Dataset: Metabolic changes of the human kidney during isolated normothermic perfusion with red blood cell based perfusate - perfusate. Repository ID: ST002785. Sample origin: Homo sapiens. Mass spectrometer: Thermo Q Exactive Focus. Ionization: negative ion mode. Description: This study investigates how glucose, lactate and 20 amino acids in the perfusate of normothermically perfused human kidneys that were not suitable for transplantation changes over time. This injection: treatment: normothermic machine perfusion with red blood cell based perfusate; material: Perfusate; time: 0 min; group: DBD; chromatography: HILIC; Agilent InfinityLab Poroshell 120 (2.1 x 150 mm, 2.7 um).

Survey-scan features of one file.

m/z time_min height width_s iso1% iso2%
115.007 15.74 1.9e5 11 - -
125.900 15.75 3.4e4 9 - -
78.958 15.76 1.7e5 1 - -
76.970 15.76 5.8e4 1 - -
95.980 15.77 1.3e5 164 - -
175.020 15.78 1.4e5 6 - -
130.060 15.78 3.7e4 35 - -
78.958 15.78 1.7e5 4 - -
101.024 15.83 1.2e5 287 - -
78.958 15.88 1.6e5 6 - -
169.086 15.89 3.4e4 5 - -
76.970 15.89 7.0e4 4 - -
156.894 15.90 3.5e4 9 - -
130.060 15.91 3.3e4 24 - -
145.050 15.92 3.2e4 13 - -
174.895 15.93 1.7e5 33 - -
78.958 15.93 1.7e5 9 - -
125.900 15.93 4.3e4 7 - -
115.007 15.95 1.9e5 17 - -
175.017 15.98 1.7e5 6 - -
119.069 15.98 5.7e4 17 - -
173.104 15.98 1.9e5 23 9 -
131.082 15.98 1.5e5 29 - -
96.977 15.98 9.7e4 37 - -
174.899 15.98 5.0e4 25 - -
183.130 15.99 1.5e5 24 - -
185.140 16.00 7.0e4 23 - -
140.120 16.01 5.2e4 23 - -
78.958 16.03 1.7e5 6 - -
175.006 16.04 3.5e4 24 - -
125.900 16.05 3.5e4 13 - -
92.034 16.06 2.4e5 26 - -
78.958 16.08 9.3e4 2 - -
78.958 16.09 1.6e5 8 - -
121.039 16.11 1.9e5 492 - -
115.007 16.13 2.0e5 6 - -
174.895 16.13 1.6e5 9 - -
187.097 16.13 3.3e4 220 - -
78.959 16.13 1.2e5 5 - -
174.893 16.16 1.3e5 8 - -
140.986 16.17 9.0e4 71 - -
78.958 16.18 1.5e5 4 - -
76.970 16.20 6.1e4 6 - -
115.007 16.21 1.9e5 16 - -
119.069 16.21 5.6e4 26 - -
78.958 16.22 1.8e5 3 - -
78.958 16.26 1.6e5 4 - -
292.836 16.26 3.4e4 6 - -
214.859 16.26 1.4e5 5 - -
218.852 16.27 7.4e4 5 - -
85.029 16.27 5.7e4 211 - -
180.900 16.28 1.7e5 279 - -
276.887 16.28 7.9e4 253 - -
125.900 16.29 3.4e4 10 - -
125.900 16.32 3.4e4 3 - -
174.893 16.32 1.6e5 7 - -
78.959 16.32 1.0e5 5 - -
118.999 16.32 5.4e4 5 - -
78.958 16.33 1.6e5 10 - -
175.017 16.35 1.6e5 9 - -
146.101 16.36 5.7e4 33 - -
76.970 16.37 7.4e4 20 - -
162.982 16.38 9.2e4 604 - -
136.991 16.38 6.5e4 94 - -
147.030 16.39 1.3e5 221 - -
125.900 16.40 3.2e4 5 - -
115.007 16.45 1.8e5 1 6 -
174.899 16.45 4.3e4 5 - -
115.007 16.48 1.8e5 10 - -
78.958 16.48 1.7e5 10 - -
175.018 16.52 1.6e5 10 - -
119.070 16.52 5.6e4 10 - -
78.958 16.57 1.7e5 12 - -
174.895 16.57 1.5e5 16 - -
119.001 16.57 4.9e4 4 - -
174.893 16.61 1.2e5 3 - -
119.069 16.61 5.5e4 8 - -
78.958 16.63 1.5e5 3 - -
92.034 16.64 2.5e5 39 - -
174.899 16.65 4.5e4 18 - -
130.060 16.65 4.5e4 23 - -
76.970 16.71 6.6e4 8 - -
140.986 16.72 9.3e4 48 - -
78.958 16.73 1.6e5 8 - -
136.991 16.73 6.9e4 26 - -
125.900 16.73 3.0e4 5 - -
115.007 16.74 1.9e5 9 - -
130.060 16.77 3.4e4 6 - -
78.958 16.79 1.5e5 15 - -
174.894 16.83 1.5e5 6 - -
119.001 16.83 5.6e4 9 - -
111.009 16.84 7.5e4 288 - -
76.970 16.89 5.9e4 4 - -
125.900 16.90 3.5e4 9 - -
174.899 16.91 4.7e4 21 - -
130.060 16.92 3.5e4 9 - -
174.896 16.92 1.3e5 5 - -
76.970 16.92 5.8e4 3 - -
118.999 16.97 5.1e4 3 - -
175.020 16.98 1.3e5 3 - -
